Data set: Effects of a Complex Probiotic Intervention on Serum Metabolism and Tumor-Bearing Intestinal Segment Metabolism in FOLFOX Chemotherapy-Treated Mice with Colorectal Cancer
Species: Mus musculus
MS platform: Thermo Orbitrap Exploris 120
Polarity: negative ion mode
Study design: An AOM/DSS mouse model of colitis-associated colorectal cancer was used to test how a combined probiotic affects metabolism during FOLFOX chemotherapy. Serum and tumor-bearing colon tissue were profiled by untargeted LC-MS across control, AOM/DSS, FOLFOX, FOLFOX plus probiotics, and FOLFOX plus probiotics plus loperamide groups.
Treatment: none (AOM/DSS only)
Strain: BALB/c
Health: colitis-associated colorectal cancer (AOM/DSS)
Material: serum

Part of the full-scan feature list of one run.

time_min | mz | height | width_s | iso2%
2.09 | 92.927 | 1.6e5 | 5 | -
2.09 | 189.975 | 1.5e5 | 5 | -
2.09 | 255.821 | 1.0e5 | 3 | -
2.10 | 377.195 | 4.9e5 | 3 | -
2.10 | 330.202 | 4.1e5 | 3 | -
2.10 | 648.349 | 4.1e5 | 3 | -
2.10 | 119.946 | 3.1e5 | 15 | -
2.10 | 295.190 | 2.9e5 | 4 | -
2.10 | 257.818 | 1.1e5 | 10 | -
2.10 | 234.975 | 5.9e4 | 8 | -
2.11 | 618.339 | 7.0e5 | 3 | -
2.11 | 187.001 | 2.4e5 | 9 | -
2.11 | 496.303 | 2.0e5 | 2 | -
2.11 | 121.029 | 1.5e5 | 14 | -
2.11 | 177.040 | 6.2e4 | 15 | -
2.12 | 295.129 | 7.5e5 | 3 | -
2.12 | 285.206 | 2.6e5 | 5 | -
2.12 | 273.170 | 2.6e5 | 4 | -
2.12 | 540.271 | 2.3e5 | 3 | -
2.12 | 97.040 | 9.2e4 | 7 | -
2.12 | 227.128 | 8.7e4 | 3 | -
2.12 | 187.021 | 7.3e4 | 3 | -
2.12 | 122.024 | 6.8e4 | 10 | -
2.12 | 230.996 | 6.4e4 | 6 | -
2.12 | 231.035 | 6.4e4 | 6 | -
2.12 | 256.093 | 6.0e4 | 3 | -
2.12 | 85.029 | 5.7e4 | 7 | -
2.12 | 389.036 | 5.2e4 | 3 | -
2.12 | 250.144 | 4.7e4 | 9 | -
2.12 | 182.929 | 4.2e4 | 10 | -
2.13 | 141.016 | 1.5e6 | 3 | -
2.13 | 628.381 | 9.1e5 | 3 | -
2.13 | 249.078 | 7.2e5 | 4 | -
2.13 | 248.081 | 2.3e5 | 3 | -
2.13 | 142.050 | 2.1e5 | 3 | -
2.13 | 129.055 | 9.8e4 | 11 | -
2.13 | 199.170 | 7.8e4 | 35 | -
2.13 | 118.992 | 7.7e4 | 14 | -
2.13 | 604.287 | 4.5e4 | 9 | -
2.14 | 151.061 | 5.1e5 | 5 | -
2.14 | 601.346 | 3.8e5 | 3 | -
2.14 | 574.326 | 3.0e5 | 3 | -
2.14 | 619.456 | 1.8e5 | 7 | -
2.14 | 844.605 | 1.1e5 | 14 | -
2.14 | 94.980 | 9.4e4 | 8 | -
2.14 | 240.035 | 8.1e4 | 17 | -
2.14 | 133.031 | 6.8e4 | 8 | -
2.14 | 169.833 | 6.3e4 | 14 | -
2.14 | 868.604 | 6.0e4 | 7 | -
2.14 | 241.092 | 5.7e4 | 3 | -
2.14 | 86.024 | 4.7e4 | 6 | -
2.14 | 180.066 | 4.4e4 | 3 | -
2.15 | 222.076 | 5.1e5 | 3 | -
2.15 | 156.990 | 4.2e5 | 8 | -
2.15 | 516.272 | 2.8e5 | 3 | -
2.15 | 216.980 | 2.5e5 | 3 | -
2.15 | 594.340 | 2.3e5 | 4 | -
2.15 | 281.175 | 1.7e5 | 6 | -
2.15 | 816.573 | 1.7e5 | 16 | -
2.15 | 131.071 | 1.6e5 | 3 | -
2.15 | 269.054 | 1.5e5 | 4 | -
2.15 | 186.087 | 8.2e4 | 9 | -
2.15 | 205.159 | 6.8e4 | 9 | -
2.15 | 254.062 | 6.0e4 | 15 | -
2.15 | 157.123 | 5.5e4 | 8 | -
2.15 | 842.588 | 4.4e4 | 7 | -
2.15 | 253.020 | 3.9e4 | 21 | -
2.15 | 199.133 | 3.8e4 | 15 | -
2.15 | 137.891 | 3.7e4 | 6 | -
2.15 | 227.043 | 3.4e4 | 10 | -
2.15 | 259.815 | 3.0e4 | 7 | -
2.15 | 242.014 | 2.9e4 | 12 | -
2.17 | 155.009 | 7.5e5 | 4 | -
2.17 | 111.020 | 4.3e5 | 4 | -
2.17 | 239.987 | 3.7e5 | 3 | -
2.17 | 296.072 | 3.6e5 | 4 | -
2.17 | 115.020 | 3.4e5 | 4 | -
2.17 | 311.185 | 9.5e4 | 3 | -
2.17 | 818.588 | 8.5e4 | 10 | -
2.17 | 233.077 | 5.6e4 | 4 | -
2.17 | 223.133 | 3.0e4 | 11 | -
2.18 | 283.190 | 8.9e5 | 5 | -
2.18 | 215.053 | 7.9e5 | 3 | -
2.18 | 214.076 | 6.9e5 | 2 | -
2.18 | 185.042 | 5.8e5 | 3 | -
2.18 | 103.044 | 4.5e5 | 2 | -
2.18 | 614.365 | 3.8e5 | 3 | -
2.18 | 231.027 | 3.0e5 | 3 | -
2.18 | 600.350 | 2.9e5 | 3 | -
2.18 | 103.043 | 2.5e5 | 3 | -
2.18 | 445.076 | 2.3e5 | 4 | -
2.18 | 573.314 | 2.0e5 | 4 | -
2.18 | 261.028 | 1.5e5 | 3 | -
2.18 | 291.039 | 9.6e4 | 3 | -
2.18 | 762.582 | 7.0e4 | 8 | -
2.18 | 642.090 | 6.7e4 | 10 | -
2.18 | 204.067 | 5.2e4 | 6 | -
2.18 | 271.227 | 4.4e4 | 13 | -
2.18 | 158.988 | 4.3e4 | 6 | -
2.18 | 671.464 | 3.8e4 | 4 | -
2.18 | 251.201 | 3.5e4 | 12 | -
2.18 | 132.900 | 3.4e4 | 6 | -
2.18 | 162.838 | 3.4e4 | 6 | -
2.18 | 105.019 | 2.7e4 | 7 | -
2.19 | 141.016 | 1.5e6 | 4 | -
2.19 | 189.040 | 9.0e5 | 3 | -
2.19 | 407.279 | 7.3e5 | 4 | -
2.19 | 287.057 | 1.6e5 | 4 | -
2.19 | 546.295 | 1.4e5 | 3 | -
2.19 | 245.083 | 1.2e5 | 4 | -
2.19 | 163.840 | 7.5e4 | 14 | -
2.19 | 840.573 | 7.3e4 | 9 | -
2.19 | 596.354 | 6.6e4 | 5 | -
2.19 | 116.035 | 6.0e4 | 14 | -
2.19 | 245.894 | 5.5e4 | 12 | -
2.19 | 237.185 | 5.1e4 | 15 | -
2.19 | 685.099 | 2.2e4 | 11 | -
2.20 | 496.303 | 1.1e6 | 3 | -
2.20 | 255.159 | 3.6e5 | 4 | -
2.20 | 415.196 | 1.5e5 | 3 | -
2.20 | 521.238 | 9.8e4 | 3 | -
2.20 | 231.067 | 6.6e4 | 5 | -
2.20 | 246.980 | 6.5e4 | 40 | -
2.20 | 133.050 | 4.8e4 | 4 | -
2.20 | 171.831 | 4.2e4 | 9 | -
2.21 | 246.991 | 3.5e5 | 3 | -
2.21 | 257.175 | 2.6e5 | 4 | -
2.21 | 556.324 | 1.8e5 | 4 | -
2.21 | 302.054 | 1.8e5 | 3 | -
2.21 | 277.110 | 1.5e5 | 3 | -
2.21 | 162.939 | 1.5e5 | 36 | -
2.21 | 225.926 | 1.3e5 | 17 | -
2.21 | 243.899 | 1.2e5 | 12 | -
2.21 | 279.126 | 1.1e5 | 3 | -
2.21 | 190.858 | 9.7e4 | 12 | -
2.21 | 165.837 | 7.2e4 | 12 | -
2.21 | 135.894 | 5.0e4 | 13 | -
2.21 | 168.836 | 3.2e4 | 11 | -
2.21 | 120.020 | 2.7e4 | 10 | -
2.21 | 986.499 | 2.4e4 | 5 | -
2.21 | 126.056 | 2.2e4 | 17 | -
2.23 | 209.948 | 6.5e5 | 15 | 16
2.23 | 540.329 | 1.5e5 | 4 | -
2.23 | 165.076 | 1.1e5 | 4 | -
2.23 | 173.026 | 8.0e4 | 7 | -
2.23 | 142.975 | 5.4e4 | 7 | -
2.23 | 232.997 | 4.6e4 | 4 | -
2.23 | 167.836 | 4.1e4 | 12 | -
2.23 | 154.947 | 2.9e4 | 13 | -
2.24 | 263.113 | 2.1e5 | 3 | -
2.24 | 202.987 | 2.0e5 | 6 | -
2.24 | 117.055 | 9.5e4 | 7 | -
2.24 | 263.094 | 8.9e4 | 4 | -
2.24 | 284.124 | 8.4e4 | 3 | -
2.24 | 802.557 | 5.8e4 | 4 | -
2.24 | 192.856 | 5.4e4 | 13 | -
2.24 | 564.329 | 5.3e4 | 3 | -
2.24 | 187.009 | 4.5e4 | 4 | -
2.24 | 172.830 | 4.0e4 | 13 | -
2.24 | 747.563 | 3.5e4 | 3 | -
2.24 | 216.880 | 3.1e4 | 12 | -
2.24 | 804.573 | 2.7e4 | 3 | -
2.24 | 206.974 | 2.1e4 | 7 | -
2.25 | 215.072 | 6.4e5 | 2 | -
2.25 | 214.076 | 1.4e5 | 2 | -
2.25 | 568.361 | 8.0e4 | 6 | -
2.25 | 188.971 | 7.6e4 | 4 | -
2.25 | 225.185 | 4.1e4 | 19 | -
2.25 | 830.589 | 3.9e4 | 4 | -
2.25 | 171.946 | 3.3e4 | 6 | -
2.25 | 207.050 | 3.0e4 | 5 | -
2.25 | 209.154 | 2.0e4 | 5 | -
2.25 | 217.061 | 1.7e4 | 16 | -
2.25 | 145.098 | 1.7e4 | 4 | -
2.26 | 306.057 | 1.9e6 | 4 | -
2.26 | 269.066 | 1.2e6 | 4 | -
2.26 | 328.039 | 8.1e5 | 4 | -
2.26 | 242.077 | 5.3e5 | 4 | -
2.26 | 188.092 | 1.9e5 | 3 | -
2.26 | 127.001 | 1.8e5 | 7 | -
2.26 | 153.030 | 1.7e5 | 4 | -
2.26 | 344.013 | 1.7e5 | 4 | -
2.26 | 253.144 | 1.6e5 | 7 | -
2.26 | 301.020 | 1.4e5 | 4 | -
2.26 | 332.061 | 1.2e5 | 2 | -
2.26 | 158.118 | 1.2e5 | 3 | -
2.26 | 183.040 | 1.1e5 | 4 | -
2.26 | 487.131 | 1.1e5 | 3 | -
2.26 | 354.043 | 1.0e5 | 3 | -
2.26 | 350.064 | 6.3e4 | 2 | -
2.26 | 355.075 | 6.2e4 | 2 | -
2.26 | 316.994 | 4.9e4 | 4 | -
2.26 | 244.058 | 4.8e4 | 3 | -
2.26 | 122.975 | 4.2e4 | 14 | -
2.26 | 278.054 | 3.3e4 | 3 | -
2.26 | 105.989 | 3.1e4 | 9 | -
2.26 | 302.098 | 2.6e4 | 3 | -
2.26 | 207.004 | 2.3e4 | 31 | -
2.26 | 137.010 | 2.1e4 | 22 | -
2.27 | 325.064 | 5.5e4 | 3 | -
